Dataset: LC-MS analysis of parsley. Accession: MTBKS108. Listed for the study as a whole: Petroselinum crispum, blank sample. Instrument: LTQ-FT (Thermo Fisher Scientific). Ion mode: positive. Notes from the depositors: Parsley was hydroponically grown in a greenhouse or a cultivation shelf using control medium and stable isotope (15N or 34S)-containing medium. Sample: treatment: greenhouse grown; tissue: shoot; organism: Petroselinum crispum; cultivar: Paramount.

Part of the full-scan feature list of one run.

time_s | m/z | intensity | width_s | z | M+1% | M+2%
5102 | 203.1793 | 1.5e4 | 27 | - | - | -
5106 | 392.2861 | 1.2e4 | 103 | - | - | -
5109 | 825.4637 | 1.2e4 | 33 | 1 | 50 | -
5112 | 860.4991 | 2.8e4 | 38 | 1 | 47 | -
5125 | 768.4543 | 1.4e4 | 25 | - | - | -
5129 | 814.5307 | 5.7e4 | 28 | 1 | 47 | 13
5129 | 248.2008 | 3.4e4 | 26 | - | - | -
5143 | 730.4379 | 2.7e4 | 16 | - | - | -
5149 | 848.5070 | 1.2e4 | 26 | - | - | -
5152 | 480.3079 | 1.1e5 | 44 | 1 | 24 | -
5152 | 517.3535 | 2.2e4 | 25 | - | - | -
5152 | 257.1530 | 1.5e4 | 17 | - | - | -
5152 | 292.1903 | 1.4e4 | 25 | - | - | -
5156 | 751.4262 | 1.2e4 | 44 | - | - | -
5156 | 219.1739 | 1.1e4 | 21 | - | - | -
5160 | 746.4681 | 8.0e4 | 30 | 1 | 32 | -
5165 | 207.1014 | 2.0e5 | 28 | 1 | 14 | -
5165 | 176.0829 | 2.0e4 | 28 | - | - | -
5169 | 681.4171 | 2.0e4 | 35 | - | - | -
5173 | 534.3632 | 1.7e5 | 24 | 1 | 28 | -
5173 | 499.3263 | 4.6e4 | 24 | - | - | -
5173 | 355.2838 | 4.5e4 | 24 | - | - | -
5173 | 658.4069 | 4.4e4 | 24 | - | - | -
5173 | 517.3357 | 2.5e4 | 15 | - | - | -
5173 | 555.2926 | 1.2e4 | 17 | - | - | -
5177 | 716.4587 | 1.8e4 | 29 | - | - | -
5181 | 548.2983 | 4.1e4 | 16 | - | - | -
5184 | 442.0174 | 1.2e4 | 27 | - | - | -
5187 | 601.2065 | 9.2e4 | 21 | 1 | 35 | -
5187 | 700.4259 | 4.6e4 | 29 | 1 | 34 | -
5187 | 332.1490 | 2.8e4 | 26 | - | - | -
5187 | 683.3989 | 2.5e4 | 17 | - | - | -
5187 | 339.0622 | 2.5e4 | 26 | - | - | -
5187 | 346.1650 | 2.4e4 | 26 | - | - | -
5187 | 627.3750 | 1.1e4 | 22 | - | - | -
5189 | 618.2331 | 1.8e5 | 26 | 1 | 36 | 10
5189 | 318.1332 | 1.6e5 | 26 | 1 | 18 | -
5189 | 233.0442 | 1.2e5 | 26 | 1 | 14 | -
5189 | 639.1625 | 3.1e4 | 32 | - | - | -
5189 | 385.1748 | 1.2e4 | 21 | - | - | -
5193 | 644.4022 | 2.8e4 | 24 | 1 | 42 | -
5193 | 742.4677 | 1.5e4 | 33 | - | - | -
5193 | 354.3193 | 1.1e4 | 163 | - | - | -
5198 | 666.3718 | 2.3e4 | 19 | - | - | -
5208 | 522.2824 | 5.9e4 | 61 | 1 | 30 | -
5213 | 518.3216 | 1.8e4 | 26 | - | - | -
5213 | 343.2259 | 1.4e4 | 18 | - | - | -
5217 | 991.6717 | 1.4e5 | 27 | 1 | 50 | 15
5217 | 1017.6145 | 1.0e4 | 18 | - | - | -
5222 | 193.0858 | 6.3e4 | 26 | - | - | -
5234 | 622.3451 | 6.7e4 | 22 | 1 | 37 | -
5244 | 568.1463 | 6.0e4 | 23 | 2 | 59 | -
5244 | 558.2118 | 5.8e4 | 32 | 1 | 43 | -
5244 | 560.1602 | 3.3e4 | 23 | 2 | 84 | -
5244 | 567.6468 | 3.3e4 | 20 | - | - | -
5244 | 454.6131 | 2.6e4 | 25 | - | - | -
5244 | 583.3808 | 2.4e4 | 15 | - | - | -
5244 | 214.2165 | 2.4e4 | 23 | - | - | -
5244 | 288.1224 | 1.6e4 | 32 | - | - | -
5248 | 244.0602 | 6.5e4 | 23 | - | - | -
5248 | 695.7033 | 3.7e4 | 15 | 2 | 47 | -
5248 | 597.3602 | 3.6e4 | 32 | 1 | 43 | -
5248 | 453.6145 | 3.4e4 | 28 | 2 | 60 | -
5248 | 534.3656 | 3.4e4 | 22 | - | - | -
5248 | 271.0720 | 1.2e4 | 18 | - | - | -
5257 | 284.2006 | 1.5e5 | 28 | 1 | 19 | -
5257 | 485.3405 | 9.2e4 | 19 | 1 | 36 | -
5257 | 225.1637 | 5.7e4 | 24 | - | - | -
5257 | 266.1903 | 4.4e4 | 28 | - | - | -
5257 | 243.1740 | 3.2e4 | 28 | - | - | -
5257 | 277.1796 | 2.9e4 | 20 | - | - | -
5257 | 325.2256 | 2.5e4 | 28 | - | - | -
5267 | 522.3550 | 1.6e5 | 29 | 1 | 27 | -
5267 | 578.3205 | 1.5e5 | 24 | 1 | 35 | 26
5267 | 294.2066 | 2.0e4 | 24 | - | - | -
5272 | 546.3197 | 4.0e4 | 28 | 1 | 32 | -
5272 | 383.1857 | 1.7e4 | 19 | - | - | -
5272 | 548.3348 | 1.6e4 | 23 | - | - | -
5272 | 259.1689 | 1.6e4 | 19 | - | - | -
5277 | 433.2210 | 1.2e4 | 21 | - | - | -
5277 | 193.0859 | 1.1e4 | 23 | - | - | -
5277 | 325.1984 | 9.7e3 | 19 | - | - | -
5290 | 712.4270 | 3.3e4 | 21 | - | - | -
5302 | 209.1170 | 1.4e4 | 51 | - | - | -
5302 | 371.2220 | 1.3e4 | 50 | - | - | -
5305 | 357.2423 | 1.6e5 | 21 | 1 | 26 | -
5305 | 355.2271 | 1.5e4 | 31 | - | - | -
5305 | 356.2331 | 1.0e4 | 16 | - | - | -
5307 | 436.2328 | 1.1e5 | 21 | 1 | 24 | -
5307 | 419.2062 | 7.0e4 | 21 | 1 | 18 | -
5307 | 401.1955 | 4.3e4 | 21 | 1 | 26 | -
5307 | 517.2688 | 2.5e4 | 25 | - | - | -
5307 | 457.1614 | 1.7e4 | 17 | - | - | -
5314 | 184.0896 | 1.3e4 | 97 | - | - | -
5318 | 506.3254 | 1.4e4 | 23 | - | - | -
5322 | 523.2317 | 2.3e4 | 21 | - | - | -
5322 | 740.4590 | 1.6e4 | 33 | - | - | -
5322 | 373.2526 | 1.0e4 | 17 | - | - | -
5326 | 592.3335 | 2.1e4 | 20 | - | - | -
5328 | 705.4222 | 1.1e4 | 42 | 1 | 47 | -
5331 | 198.1852 | 1.0e4 | 121 | - | - | -
5337 | 468.3064 | 1.7e4 | 25 | - | - | -
5337 | 489.3569 | 1.2e4 | 20 | - | - | -
5341 | 506.3835 | 1.3e4 | 23 | - | - | -
5344 | 329.2872 | 1.6e4 | 410 | - | - | -
5347 | 490.2683 | 1.7e5 | 28 | 1 | 35 | 14
5347 | 473.2411 | 2.5e4 | 25 | 1 | 36 | -
5351 | 716.4587 | 2.0e4 | 24 | - | - | -
5356 | 679.3483 | 1.2e4 | 30 | - | - | -
5359 | 658.4153 | 9.7e4 | 26 | 1 | 38 | 9
5359 | 623.3794 | 4.2e4 | 33 | 1 | 31 | -
5361 | 294.1698 | 5.5e4 | 26 | 1 | 13 | -
5361 | 605.3682 | 1.8e4 | 30 | - | - | -
5361 | 361.2119 | 1.7e4 | 22 | 1 | 35 | -
5361 | 570.3071 | 1.4e4 | 18 | - | - | -
5365 | 548.3085 | 5.0e4 | 27 | 1 | 34 | -
5365 | 546.3203 | 1.3e4 | 22 | - | - | -
5365 | 752.4606 | 1.3e4 | 27 | - | - | -
5368 | 718.4734 | 1.7e4 | 34 | - | - | -
5368 | 779.3988 | 9.7e3 | 36 | - | - | -
5373 | 758.4748 | 4.3e4 | 82 | - | - | -
5373 | 461.2918 | 3.3e4 | 31 | 1 | 24 | -
5378 | 262.2164 | 4.2e4 | 28 | 1 | 19 | -
5378 | 478.3167 | 2.3e4 | 28 | - | - | -
5378 | 534.3421 | 1.0e4 | 24 | - | - | -
5381 | 522.3553 | 2.0e5 | 45 | 1 | 30 | 6
5386 | 759.4789 | 1.8e4 | 75 | - | - | -
5390 | 848.5126 | 9.9e3 | 29 | - | - | -
5393 | 825.3674 | 2.1e4 | 25 | - | - | -
5393 | 339.1660 | 1.0e4 | 23 | - | - | -
5397 | 446.2418 | 1.2e5 | 23 | 1 | 30 | 10
5397 | 429.2140 | 2.1e4 | 21 | - | - | -
5401 | 665.4031 | 1.3e4 | 22 | - | - | -
5401 | 550.3368 | 1.1e4 | 61 | - | - | -
5406 | 341.2099 | 1.1e4 | 30 | - | - | -
5406 | 487.2582 | 1.0e4 | 22 | - | - | -
5409 | 504.2835 | 6.0e4 | 22 | 1 | 38 | -
5409 | 396.2748 | 1.2e4 | 22 | - | - | -
5415 | 804.4865 | 1.2e4 | 19 | - | - | -
5415 | 576.4132 | 1.0e4 | 13 | - | - | -
5418 | 658.4088 | 2.4e4 | 28 | 1 | 35 | -
5418 | 676.4191 | 1.5e4 | 23 | - | - | -
5418 | 475.3273 | 1.1e4 | 27 | - | - | -
5422 | 510.3633 | 4.9e4 | 25 | 1 | 35 | -
5422 | 478.3165 | 3.0e4 | 29 | 1 | 25 | -
5422 | 485.2875 | 1.9e4 | 162 | - | - | -
5422 | 331.2834 | 1.7e4 | 18 | - | - | -
5422 | 493.3389 | 1.3e4 | 16 | - | - | -
5422 | 764.5422 | 1.0e4 | 78 | - | - | -
5426 | 425.2694 | 3.2e4 | 23 | - | - | -
5426 | 407.2583 | 2.1e4 | 23 | - | - | -
5430 | 383.1856 | 1.4e4 | 24 | - | - | -
5438 | 437.3737 | 4.5e4 | 24 | 1 | 29 | -
5438 | 532.3870 | 1.3e4 | 26 | - | - | -
5446 | 920.5566 | 1.3e4 | 66 | 1 | 49 | -
5450 | 686.4628 | 2.3e4 | 16 | - | - | -
5450 | 436.3059 | 1.6e4 | 25 | - | - | -
5450 | 707.3904 | 1.5e4 | 17 | - | - | -
5450 | 217.1585 | 1.5e4 | 20 | - | - | -
5450 | 419.2917 | 1.4e4 | 25 | - | - | -
5450 | 207.1744 | 1.1e4 | 28 | - | - | -
5450 | 389.2126 | 1.1e4 | 32 | - | - | -
5453 | 235.1692 | 1.4e5 | 29 | 1 | 16 | -
5453 | 373.1774 | 7.3e4 | 29 | 1 | 23 | -
5453 | 691.4109 | 3.4e4 | 32 | 1 | 35 | -
5453 | 366.2640 | 1.9e4 | 25 | - | - | -
5453 | 380.2799 | 1.7e4 | 25 | - | - | -
5453 | 758.5673 | 1.7e4 | 95 | - | - | -
5456 | 357.2039 | 7.1e4 | 29 | 1 | 22 | -
5456 | 812.4554 | 1.7e4 | 61 | - | - | -
5456 | 660.4219 | 1.2e4 | 24 | - | - | -
5456 | 398.2309 | 1.1e4 | 24 | - | - | -
5459 | 460.2572 | 3.9e4 | 21 | 1 | 31 | -
5459 | 279.1591 | 1.9e4 | 25 | - | - | -
5459 | 488.3562 | 1.7e4 | 21 | - | - | -
5463 | 193.0859 | 2.2e4 | 24 | - | - | -
5467 | 726.4418 | 1.4e5 | 25 | 1 | 42 | -
5467 | 634.4079 | 4.0e4 | 24 | 1 | 37 | -
5467 | 529.3531 | 1.8e4 | 15 | - | - | -
5467 | 747.3690 | 1.3e4 | 19 | - | - | -
5467 | 692.4042 | 1.0e4 | 15 | - | - | -
5467 | 547.3639 | 9.7e3 | 21 | - | - | -
5474 | 444.3308 | 1.8e4 | 17 | - | - | -
5478 | 315.2318 | 2.7e4 | 25 | - | - | -
5478 | 716.4585 | 2.4e4 | 32 | 1 | 35 | -
5478 | 534.3419 | 1.3e4 | 106 | - | - | -
5478 | 681.4216 | 1.2e4 | 33 | - | - | -
5478 | 810.5046 | 1.2e4 | 21 | 1 | 54 | -
5485 | 283.2054 | 1.2e4 | 43 | - | - | -
5489 | 742.4733 | 2.8e4 | 22 | 1 | 44 | -
5489 | 644.5888 | 1.1e4 | 81 | - | - | -
5492 | 328.2740 | 1.5e4 | 464 | - | - | -
5492 | 400.3054 | 1.4e4 | 27 | - | - | -
5492 | 354.3187 | 1.4e4 | 432 | - | - | -
5492 | 428.3374 | 1.2e4 | 41 | - | - | -
5498 | 1071.5723 | 1.6e4 | 24 | 3 | 226 | -
5498 | 651.4299 | 1.1e4 | 22 | - | - | -
5500 | 601.4248 | 7.8e4 | 19 | 1 | 37 | -
5500 | 583.4146 | 4.0e4 | 22 | 1 | 48 | -
5500 | 327.2311 | 1.4e4 | 33 | - | - | -
